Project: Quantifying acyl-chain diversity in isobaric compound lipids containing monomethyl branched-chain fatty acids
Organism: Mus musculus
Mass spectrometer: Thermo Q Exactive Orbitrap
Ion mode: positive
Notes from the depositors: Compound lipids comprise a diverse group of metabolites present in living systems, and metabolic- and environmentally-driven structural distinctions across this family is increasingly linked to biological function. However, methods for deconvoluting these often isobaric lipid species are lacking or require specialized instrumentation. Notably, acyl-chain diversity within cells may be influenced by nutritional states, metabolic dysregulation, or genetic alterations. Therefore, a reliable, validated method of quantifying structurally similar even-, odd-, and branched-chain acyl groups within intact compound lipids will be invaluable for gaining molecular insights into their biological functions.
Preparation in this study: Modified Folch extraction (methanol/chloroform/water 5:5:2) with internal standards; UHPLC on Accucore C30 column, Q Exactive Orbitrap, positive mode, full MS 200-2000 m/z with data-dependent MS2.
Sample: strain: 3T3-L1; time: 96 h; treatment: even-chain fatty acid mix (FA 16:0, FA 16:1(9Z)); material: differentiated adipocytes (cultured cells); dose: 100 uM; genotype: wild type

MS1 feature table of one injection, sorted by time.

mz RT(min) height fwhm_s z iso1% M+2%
801.5608 2.78 2.8e5 10 - - -
733.5160 2.79 1.7e6 13 1 48 -
762.5350 2.79 1.1e6 22 2 72 -
381.3100 2.79 8.5e5 10 - - -
425.3097 2.79 8.4e5 9 - - -
886.6184 2.79 7.4e5 11 2 93 -
734.0184 2.79 7.4e5 16 2 110 -
937.6520 2.79 6.3e5 8 2 90 -
428.3206 2.79 6.2e5 10 - - -
405.2444 2.79 5.3e5 10 1 38 -
412.2891 2.79 4.5e5 9 - - -
631.9505 2.79 4.2e5 15 - - -
529.0451 2.79 4.0e5 17 - - -
767.2029 2.79 3.3e5 5 3 140 -
265.2002 2.79 2.7e5 5 - - -
772.2096 2.79 2.6e5 9 - - -
665.1352 2.81 1.0e6 10 3 100 -
650.4597 2.81 9.4e5 8 3 83 -
784.5506 2.81 8.9e5 19 2 82 -
682.4825 2.81 8.3e5 18 2 77 -
864.6042 2.81 7.5e5 20 2 90 -
529.3803 2.81 7.3e5 14 - - -
563.0676 2.81 7.1e5 17 3 86 -
813.5715 2.81 7.1e5 21 2 102 -
712.0053 2.81 7.1e5 19 - - -
718.8397 2.81 5.7e5 10 - - -
733.1806 2.81 5.5e5 8 - - -
632.4562 2.81 5.3e5 12 - - -
548.7269 2.81 5.1e5 20 - - -
530.3886 2.81 5.0e5 12 - - -
988.6867 2.81 3.9e5 8 2 99 -
433.2757 2.81 3.7e5 9 - - -
966.6735 2.81 3.6e5 20 2 128 -
738.1868 2.81 3.0e5 11 - - -
786.5509 2.81 2.9e5 9 3 93 -
403.2920 2.81 2.8e5 5 - - -
401.2496 2.81 2.6e5 5 - - -
478.3473 2.81 2.5e5 10 - - -
1017.7073 2.81 2.5e5 9 2 122 -
549.0614 2.81 2.3e5 17 - - -
